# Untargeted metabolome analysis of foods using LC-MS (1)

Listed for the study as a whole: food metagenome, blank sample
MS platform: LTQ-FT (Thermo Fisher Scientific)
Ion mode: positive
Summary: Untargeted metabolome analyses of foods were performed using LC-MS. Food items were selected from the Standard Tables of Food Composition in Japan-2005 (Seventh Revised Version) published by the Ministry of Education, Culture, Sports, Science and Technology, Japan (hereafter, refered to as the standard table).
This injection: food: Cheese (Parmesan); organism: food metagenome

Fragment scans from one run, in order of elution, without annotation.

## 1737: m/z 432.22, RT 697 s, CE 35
258.1165  100

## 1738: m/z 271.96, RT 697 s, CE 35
213.9985  100

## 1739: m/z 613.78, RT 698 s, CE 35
382.0670  16, 477.9655  11, 481.8345  13, 485.8289  14, 486.8207  12
487.7328  26, 494.2532  9, 494.9893  21, 495.9285  35, 496.9406  26
497.9538  100, 545.0286  35, 545.9317  46, 555.1636  24, 556.0768  47
566.8279  21, 567.9543  19, 576.9731  17

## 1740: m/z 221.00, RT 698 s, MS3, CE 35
146.9654  74, 165.2167  6, 177.0901  100

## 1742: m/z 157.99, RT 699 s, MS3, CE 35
69.7556  10, 112.0055  100, 115.0419  17, 115.9063  53, 139.8375  10
141.0716  25

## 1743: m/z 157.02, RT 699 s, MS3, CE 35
69.9805  6, 97.8767  5, 111.8229  73, 113.9971  7, 114.9877  33
140.0078  100

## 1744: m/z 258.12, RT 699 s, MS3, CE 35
103.9802  100

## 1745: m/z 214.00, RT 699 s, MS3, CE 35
116.2787  6, 142.0535  29, 196.0076  100

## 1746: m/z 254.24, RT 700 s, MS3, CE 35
194.1657  100, 195.1168  91, 212.0407  11, 237.1231  59, 238.2176  16

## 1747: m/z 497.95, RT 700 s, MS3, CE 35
306.2053  4, 355.6820  7, 356.4510  14, 363.8802  11, 370.0962  4
371.2542  8, 382.2534  100, 439.9676  20, 453.3104  7

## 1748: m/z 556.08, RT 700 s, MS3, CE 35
238.5546  5, 355.4297  9, 401.2944  10, 415.3192  26, 440.1989  100
512.1691  15, 538.2112  11

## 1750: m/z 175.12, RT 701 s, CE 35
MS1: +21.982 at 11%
59.8869  21, 111.9781  4, 114.0487  4, 116.0501  39, 130.1010  30
156.9775  92, 157.9859  100

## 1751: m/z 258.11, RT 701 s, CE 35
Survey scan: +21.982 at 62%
103.9564  100, 200.0486  6

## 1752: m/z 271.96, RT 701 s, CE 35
175.1736  6, 213.9774  100, 254.1637  9, 255.2489  5

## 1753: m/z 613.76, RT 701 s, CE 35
355.2006  13, 382.1227  10, 413.1321  10, 415.0867  22, 423.1163  12
485.5478  13, 495.3425  29, 496.1463  100, 497.1012  52, 498.1454  74
539.0518  15, 544.8946  26, 546.1087  36, 554.1088  12, 555.1296  37
556.0467  54, 578.2355  9, 596.1920  14

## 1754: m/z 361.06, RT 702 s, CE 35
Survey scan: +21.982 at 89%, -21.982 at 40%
214.0052  100, 343.0469  6

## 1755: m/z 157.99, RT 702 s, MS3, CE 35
69.8526  9, 111.9546  100, 114.9800  14, 115.9876  55, 140.0659  10
140.9819  11

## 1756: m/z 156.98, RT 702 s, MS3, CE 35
69.8281  5, 98.0934  7, 111.9745  87, 114.9792  27, 140.0171  100

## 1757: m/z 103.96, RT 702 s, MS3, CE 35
59.9730  100

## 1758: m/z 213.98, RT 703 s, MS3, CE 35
98.1609  5, 116.0562  10, 141.9856  9, 195.9482  100

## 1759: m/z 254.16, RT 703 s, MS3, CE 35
194.1511  89, 195.1495  100, 212.1707  5, 220.1738  9, 237.1854  91

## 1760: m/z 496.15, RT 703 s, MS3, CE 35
355.0381  100, 451.9983  9

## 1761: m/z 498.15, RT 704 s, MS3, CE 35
341.2748  6, 354.9058  12, 355.5094  7, 356.9877  61, 382.2198  100
439.7491  22, 440.3637  6, 453.9918  11

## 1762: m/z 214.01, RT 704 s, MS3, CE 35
141.8972  5, 160.0704  6, 170.1129  11, 195.9419  100

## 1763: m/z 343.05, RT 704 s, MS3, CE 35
175.2289  9, 191.0883  83, 210.1895  7, 214.0444  100, 225.9680  5
252.3374  7, 308.3989  5, 325.1018  19

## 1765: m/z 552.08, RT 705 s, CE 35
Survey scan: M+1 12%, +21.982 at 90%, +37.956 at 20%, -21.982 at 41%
405.0911  100

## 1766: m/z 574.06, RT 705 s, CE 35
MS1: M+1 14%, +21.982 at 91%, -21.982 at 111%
405.0759  100, 445.2183  6, 556.1051  17, 557.0914  39

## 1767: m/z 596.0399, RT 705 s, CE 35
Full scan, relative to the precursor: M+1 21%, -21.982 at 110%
214.0705  7, 405.0858  100, 406.1486  7

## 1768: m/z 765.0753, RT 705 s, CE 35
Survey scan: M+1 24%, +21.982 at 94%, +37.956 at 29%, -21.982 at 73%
596.1558  100

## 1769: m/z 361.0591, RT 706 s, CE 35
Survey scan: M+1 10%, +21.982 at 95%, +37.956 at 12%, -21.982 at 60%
213.9872  100

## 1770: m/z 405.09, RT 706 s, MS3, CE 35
213.9789  100

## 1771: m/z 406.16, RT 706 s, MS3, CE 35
213.9841  100, 214.9984  98, 388.1365  5

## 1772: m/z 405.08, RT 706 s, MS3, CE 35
214.0415  100

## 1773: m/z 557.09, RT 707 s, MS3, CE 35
405.1224  100

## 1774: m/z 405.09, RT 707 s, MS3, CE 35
214.0278  100

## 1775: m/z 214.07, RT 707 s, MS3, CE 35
196.0120  100

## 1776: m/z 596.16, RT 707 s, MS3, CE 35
214.0937  6, 405.1136  100

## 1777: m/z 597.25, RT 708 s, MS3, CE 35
215.1879  15, 405.1950  45, 406.1253  100

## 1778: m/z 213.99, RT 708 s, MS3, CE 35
141.9619  10, 196.0204  100

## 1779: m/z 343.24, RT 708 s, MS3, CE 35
173.2912  5, 191.0828  44, 213.9545  100, 325.2449  5

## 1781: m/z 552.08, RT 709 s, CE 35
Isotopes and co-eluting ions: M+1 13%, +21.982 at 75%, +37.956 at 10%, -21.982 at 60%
405.1055  100

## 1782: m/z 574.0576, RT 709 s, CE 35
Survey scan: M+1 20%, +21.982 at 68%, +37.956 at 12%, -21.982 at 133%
383.1839  5, 405.1010  100, 445.0874  5, 556.2015  19, 557.1194  44

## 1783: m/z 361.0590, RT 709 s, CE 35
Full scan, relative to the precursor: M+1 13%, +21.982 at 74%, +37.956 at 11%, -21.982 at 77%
214.0164  100

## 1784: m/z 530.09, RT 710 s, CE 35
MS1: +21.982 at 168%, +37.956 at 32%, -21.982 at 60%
272.1445  9, 280.1921  13, 281.1277  5, 361.1533  15, 383.1349  49
390.1412  17, 391.1117  6, 402.4874  13, 405.0916  100, 414.2236  10
463.0675  10, 466.1539  4, 471.2708  8, 471.8884  5, 479.2176  6
480.2054  9, 512.7072  7, 513.5927  9

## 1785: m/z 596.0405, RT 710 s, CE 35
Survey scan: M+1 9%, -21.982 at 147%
214.1094  6, 405.0461  100, 406.1503  8

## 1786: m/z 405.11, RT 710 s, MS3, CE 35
214.0103  100

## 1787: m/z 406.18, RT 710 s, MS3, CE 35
214.1505  100, 214.9389  9, 265.1323  24, 361.0815  25, 388.3665  10

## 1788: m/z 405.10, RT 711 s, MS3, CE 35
214.0538  100

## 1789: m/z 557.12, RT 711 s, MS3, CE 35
405.1075  100

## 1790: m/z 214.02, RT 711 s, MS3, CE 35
141.9197  17, 196.0074  100

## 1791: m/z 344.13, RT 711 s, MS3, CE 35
213.9607  100

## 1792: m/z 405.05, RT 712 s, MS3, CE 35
213.9631  100

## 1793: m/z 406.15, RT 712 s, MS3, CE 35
214.0172  100, 215.0066  90, 250.6250  4

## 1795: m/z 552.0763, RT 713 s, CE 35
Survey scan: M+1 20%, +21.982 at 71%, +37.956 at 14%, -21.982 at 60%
405.0897  100

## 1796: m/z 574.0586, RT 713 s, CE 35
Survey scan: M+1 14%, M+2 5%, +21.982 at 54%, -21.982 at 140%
405.0977  100, 445.2097  6, 556.1579  19, 557.1973  39

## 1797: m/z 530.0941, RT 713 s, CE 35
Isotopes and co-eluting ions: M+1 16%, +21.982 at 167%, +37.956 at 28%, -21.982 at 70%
383.0947  100, 405.1758  7

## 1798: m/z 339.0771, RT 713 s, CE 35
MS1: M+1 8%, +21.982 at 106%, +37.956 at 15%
191.9624  100

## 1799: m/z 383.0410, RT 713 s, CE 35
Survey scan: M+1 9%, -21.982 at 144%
254.0670  11, 365.3503  18, 366.1012  100

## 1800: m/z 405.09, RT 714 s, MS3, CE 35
213.9771  100

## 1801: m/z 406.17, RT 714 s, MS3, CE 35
213.9487  100, 214.9934  98

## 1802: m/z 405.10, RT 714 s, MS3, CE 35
214.0526  100

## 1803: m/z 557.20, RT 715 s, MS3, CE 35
405.0896  100

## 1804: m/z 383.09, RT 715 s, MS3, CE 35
254.1116  8, 365.0566  11, 366.1661  100

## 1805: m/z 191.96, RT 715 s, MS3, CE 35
173.9425  100, 174.9463  25

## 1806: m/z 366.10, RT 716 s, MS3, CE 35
175.0120  16, 214.0067  100, 338.0319  13

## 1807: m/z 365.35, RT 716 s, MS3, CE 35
174.9381  14, 213.9865  100, 338.0700  15

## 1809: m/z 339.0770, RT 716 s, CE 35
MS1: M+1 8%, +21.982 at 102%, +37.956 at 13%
191.9701  100

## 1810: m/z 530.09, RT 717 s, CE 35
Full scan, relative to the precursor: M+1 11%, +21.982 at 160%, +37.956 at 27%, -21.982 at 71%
383.1211  100, 405.2123  4

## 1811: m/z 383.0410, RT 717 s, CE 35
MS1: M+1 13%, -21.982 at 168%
254.0124  8, 365.0399  12, 366.0915  100

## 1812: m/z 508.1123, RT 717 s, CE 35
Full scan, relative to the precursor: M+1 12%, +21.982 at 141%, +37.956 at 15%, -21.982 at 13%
273.7362  18, 280.1312  11, 304.3257  10, 306.1364  10, 320.1979  31
354.3583  13, 360.3694  31, 361.1945  100, 383.1259  8, 390.1456  29
405.2314  29, 434.7850  8, 440.2294  17, 449.8082  17, 464.0832  15
471.9116  13, 489.4372  18, 490.1512  25

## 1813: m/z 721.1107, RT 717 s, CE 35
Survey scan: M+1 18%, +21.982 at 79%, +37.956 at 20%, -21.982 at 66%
338.0592  32, 340.2388  28, 405.3159  47, 453.1592  37, 461.2118  38
533.3127  61, 549.2569  60, 552.3380  45, 559.4107  42, 574.3575  80
596.1124  55, 597.1860  100, 603.2609  29, 613.1234  45, 622.4890  41
623.4280  36, 644.2930  38, 653.9265  96

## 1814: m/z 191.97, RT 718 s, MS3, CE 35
173.9261  100, 174.9347  29

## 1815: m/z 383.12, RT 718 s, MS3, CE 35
254.0196  7, 365.1292  12, 366.1665  100

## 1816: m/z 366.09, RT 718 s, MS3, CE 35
175.0362  17, 214.0790  100, 338.1383  14
